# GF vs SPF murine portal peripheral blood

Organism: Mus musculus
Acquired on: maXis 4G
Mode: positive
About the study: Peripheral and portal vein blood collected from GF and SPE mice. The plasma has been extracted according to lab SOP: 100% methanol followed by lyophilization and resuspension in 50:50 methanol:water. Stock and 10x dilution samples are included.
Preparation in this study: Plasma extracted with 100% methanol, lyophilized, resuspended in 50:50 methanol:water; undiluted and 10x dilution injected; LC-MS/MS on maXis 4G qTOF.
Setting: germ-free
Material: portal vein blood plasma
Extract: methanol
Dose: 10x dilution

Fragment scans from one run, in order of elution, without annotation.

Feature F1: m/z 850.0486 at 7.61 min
215.969 12
236.959 10
245.936 11
299.923 10
359.949 12
447.019 11
670.254 10
807.992 100
809.006 33
850.053 10

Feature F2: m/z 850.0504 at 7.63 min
197.156 5
222.936 5
227.922 10
299.931 8
348.974 7
594.318 5
807.998 100
809.015 29
811.063 5
850.050 14

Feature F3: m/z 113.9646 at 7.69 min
90.949 29
91.003 45
91.998 12
93.005 10
95.975 8
98.979 8
99.009 14
100.008 30
105.949 9
113.965 100

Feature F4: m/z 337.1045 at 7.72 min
175.038 6
217.072 6
225.242 5
239.990 5
290.211 6
293.115 6
295.201 5
304.192 7
335.221 10
337.105 100

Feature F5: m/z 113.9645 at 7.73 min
81.996 16
90.948 14
91.002 69
91.020 15
92.000 21
100.007 25
100.946 16
101.007 25
112.026 13
113.964 100

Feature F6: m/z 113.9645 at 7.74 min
83.060 21
90.948 44
91.002 73
92.000 46
94.007 14
100.006 31
101.004 27
103.011 17
108.960 36
113.965 100

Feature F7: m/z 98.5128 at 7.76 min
80.975 8
82.997 7
86.007 10
86.924 7
87.005 100
88.025 8
90.011 8
94.015 9
96.010 29
97.010 9

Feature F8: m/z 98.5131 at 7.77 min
77.996 14
87.005 99
88.006 14
88.028 10
90.007 12
96.011 100

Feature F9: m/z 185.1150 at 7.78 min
76.938 24
115.963 20
125.096 29
145.107 20
146.045 19
163.001 40
163.119 60
181.127 28
181.952 22
185.116 100

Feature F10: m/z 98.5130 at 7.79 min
77.999 24
86.009 17
87.005 75
87.092 3
88.007 16
96.010 100
97.010 25

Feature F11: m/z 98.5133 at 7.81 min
78.003 24
82.995 9
83.998 8
87.005 61
90.950 8
95.025 6
96.011 100

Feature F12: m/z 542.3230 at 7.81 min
104.108 22
160.966 19
184.081 33
185.012 16
208.940 18
395.483 19
462.832 16
498.990 17
507.492 18
542.322 100

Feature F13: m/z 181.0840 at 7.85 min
79.053 24
89.941 18
97.969 69
131.977 19
139.927 28
141.959 84
147.111 18
150.992 16
159.974 49
181.084 100

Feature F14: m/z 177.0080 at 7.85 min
98.979 21
125.965 17
131.003 100
148.011 16
149.011 76
153.049 17
158.096 25
166.015 17
172.986 19
177.011 29

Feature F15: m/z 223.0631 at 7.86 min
120.915 75
131.003 67
141.958 67
149.011 52
159.968 81
182.949 62
191.005 60
200.970 100
207.033 96
223.059 71

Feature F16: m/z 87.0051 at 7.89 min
75.011 44
77.007 29
82.984 27
84.015 100
87.003 30

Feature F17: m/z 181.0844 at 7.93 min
97.968 26
113.962 54
123.044 63
123.079 27
131.975 33
136.959 24
141.921 24
141.960 72
159.969 100
181.087 37

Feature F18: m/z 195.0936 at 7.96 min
109.961 14
121.034 9
123.043 16
131.006 16
135.046 12
138.069 22
149.013 13
153.951 20
171.966 23
195.090 100

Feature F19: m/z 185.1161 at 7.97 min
107.088 11
107.946 11
111.078 11
139.038 12
142.943 11
156.034 11
160.971 11
161.967 12
175.076 14
185.118 100

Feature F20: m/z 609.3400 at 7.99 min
116.987 13
173.076 14
184.071 21
187.027 13
192.889 14
243.160 21
347.983 13
506.396 14
556.566 15
609.337 100

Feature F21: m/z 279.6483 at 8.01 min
86.096 48
155.145 27
166.062 19
184.073 39
221.157 20
240.100 100
245.227 21
258.046 19
271.149 31
278.144 21

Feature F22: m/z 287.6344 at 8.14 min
81.070 94
86.101 84
104.107 64
125.002 62
180.934 55
184.081 100
214.940 60
240.095 89
256.001 95
270.967 66

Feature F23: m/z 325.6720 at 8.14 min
124.998 75
162.944 70
173.093 86
192.964 70
240.027 98
251.091 72
279.717 100
280.149 74
296.054 72
304.971 70

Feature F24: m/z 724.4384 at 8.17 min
104.112 4
184.074 100
185.081 16
191.073 4
393.174 4
521.336 3
670.404 4
688.415 6
708.409 3
724.441 41

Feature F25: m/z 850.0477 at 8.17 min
184.073 11
227.937 7
245.937 8
299.925 10
451.078 9
675.983 11
678.021 9
808.000 100
808.997 27
810.000 11

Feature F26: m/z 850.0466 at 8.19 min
171.066 5
184.074 15
227.927 11
482.062 5
503.043 5
675.992 12
800.049 5
807.001 5
807.998 100
850.052 10

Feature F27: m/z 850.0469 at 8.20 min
123.080 7
184.074 25
227.930 7
501.007 8
655.997 7
675.977 10
774.608 7
807.995 100
808.998 30
850.043 11

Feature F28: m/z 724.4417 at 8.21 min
138.046 4
184.075 100
185.080 5
315.102 5
496.337 5
510.827 5
539.360 5
630.231 5
706.425 7
724.438 30

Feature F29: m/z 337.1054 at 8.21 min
81.073 19
112.113 21
135.114 21
151.113 20
190.924 17
214.968 19
228.957 19
246.928 17
280.157 17
337.108 100

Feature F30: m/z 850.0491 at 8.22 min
155.983 9
184.074 27
299.931 14
344.954 9
442.298 9
522.524 10
537.013 10
808.002 100
808.991 21
850.051 13

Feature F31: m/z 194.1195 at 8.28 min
107.960 31
108.965 18
109.960 21
119.011 15
135.044 66
151.955 14
153.950 24
167.035 16
169.959 23
194.120 100

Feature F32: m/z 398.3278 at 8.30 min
85.030 11
129.079 7
167.062 11
184.074 9
288.055 8
296.290 14
297.032 9
328.937 8
379.313 18
398.326 100

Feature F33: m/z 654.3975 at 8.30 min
184.073 100
186.079 9
496.334 10
548.260 8
618.372 28
619.375 13
622.021 8
636.387 10
652.370 17
654.400 17

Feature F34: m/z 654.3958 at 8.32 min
184.075 100
240.949 8
265.018 9
336.065 8
357.172 8
551.243 9
568.039 9
618.372 32
619.370 8
654.404 21

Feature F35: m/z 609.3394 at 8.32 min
184.073 69
209.900 16
262.893 16
307.948 18
325.016 17
354.224 20
451.316 19
560.003 17
607.407 17
609.347 100

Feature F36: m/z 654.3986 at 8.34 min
184.075 100
185.076 12
241.957 10
318.238 9
382.115 10
618.365 18
618.396 14
619.392 20
638.121 12
652.382 23

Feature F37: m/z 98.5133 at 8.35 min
78.000 28
83.999 10
86.005 9
86.894 8
87.005 85
96.011 100
97.012 8

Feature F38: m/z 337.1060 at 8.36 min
116.034 16
128.105 25
133.070 15
149.134 12
161.094 16
215.058 12
220.071 14
254.990 12
277.179 14
337.107 100

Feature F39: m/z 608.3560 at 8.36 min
139.113 17
184.075 100
186.987 12
196.040 11
237.089 12
247.155 9
303.112 10
380.788 10
416.048 10
591.285 9

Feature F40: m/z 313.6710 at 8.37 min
91.054 25
104.109 30
112.993 25
149.037 24
149.061 25
184.072 80
256.008 33
277.153 47
279.233 27
313.670 100

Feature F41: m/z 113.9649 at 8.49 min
82.994 9
86.994 29
90.949 27
91.003 100
92.000 40
98.060 22
101.005 8
102.034 12
108.960 8
113.964 84

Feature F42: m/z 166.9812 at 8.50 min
84.960 100
93.074 11
97.044 16
102.972 12
112.992 14
115.970 19
125.986 31
131.002 39
144.001 30
162.010 38

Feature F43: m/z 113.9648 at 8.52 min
81.996 14
82.996 11
83.062 13
90.953 12
91.001 51
92.000 9
100.007 14
101.009 10
108.969 10
113.965 100

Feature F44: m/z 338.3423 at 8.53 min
84.091 20
100.077 34
123.117 26
128.106 26
137.136 23
198.962 19
200.847 21
269.266 18
321.314 28
338.347 100

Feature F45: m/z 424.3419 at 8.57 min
85.029 21
86.034 4
144.101 9
195.075 6
214.027 4
231.041 4
242.910 4
245.226 6
406.192 5
424.341 100

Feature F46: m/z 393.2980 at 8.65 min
173.060 8
235.031 7
237.953 7
238.006 7
267.075 8
332.226 7
338.168 11
369.066 7
391.275 8
393.297 100

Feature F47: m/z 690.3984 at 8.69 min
109.064 7
124.997 6
184.074 100
185.071 6
305.858 5
432.142 5
475.744 6
636.383 5
688.416 9
690.392 54

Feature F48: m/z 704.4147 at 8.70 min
104.107 4
124.999 6
184.074 100
185.077 10
190.097 4
365.152 5
505.038 4
558.378 4
605.519 5
704.417 25

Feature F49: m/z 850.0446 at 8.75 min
140.123 13
177.123 13
184.073 40
411.945 14
559.101 13
807.991 100
808.985 18
847.454 16
848.489 13
850.046 16

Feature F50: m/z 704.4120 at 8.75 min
125.002 5
184.076 100
185.079 4
268.781 4
365.151 6
367.163 5
528.634 3
578.147 3
579.971 6
704.418 26

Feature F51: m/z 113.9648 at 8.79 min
90.950 58
91.002 80
92.002 15
93.022 13
100.008 48
101.007 34
113.965 100

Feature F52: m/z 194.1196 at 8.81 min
83.091 33
107.961 100
109.963 47
135.041 77
151.949 57
152.936 31
155.974 26
170.944 45
172.980 30
184.938 27

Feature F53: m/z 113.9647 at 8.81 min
79.053 9
89.939 12
90.948 55
91.004 100
92.001 45
97.064 15
97.969 13
100.008 39
103.008 17
113.965 100

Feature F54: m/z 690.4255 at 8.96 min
86.098 8
125.000 5
173.081 5
184.075 100
472.839 4
557.309 5
596.493 5
673.425 5
688.425 6
690.432 24

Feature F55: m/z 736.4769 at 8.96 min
133.080 6
152.057 5
184.073 100
185.077 11
193.080 5
556.110 6
720.449 6
733.441 12
734.463 7
736.478 19

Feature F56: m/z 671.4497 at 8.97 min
160.126 6
163.080 6
164.023 5
184.073 100
314.033 6
340.186 5
351.187 6
393.299 41
394.304 9
475.894 5

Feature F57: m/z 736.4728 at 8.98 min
97.067 12
184.075 100
265.145 13
335.655 11
361.205 11
417.223 12
554.086 14
699.295 11
718.407 14
736.476 38

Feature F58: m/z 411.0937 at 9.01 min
176.937 10
188.961 11
190.953 12
220.213 11
251.017 14
271.035 11
292.991 11
336.154 12
400.418 12
411.094 100

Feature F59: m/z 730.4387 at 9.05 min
137.131 8
184.075 100
389.125 11
393.305 10
421.011 9
432.785 10
552.925 10
619.038 8
701.745 9
730.429 40

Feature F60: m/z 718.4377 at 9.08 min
86.097 5
125.003 13
154.999 2
179.066 3
184.075 100
360.917 3
393.112 2
401.899 2
716.408 2
718.437 25
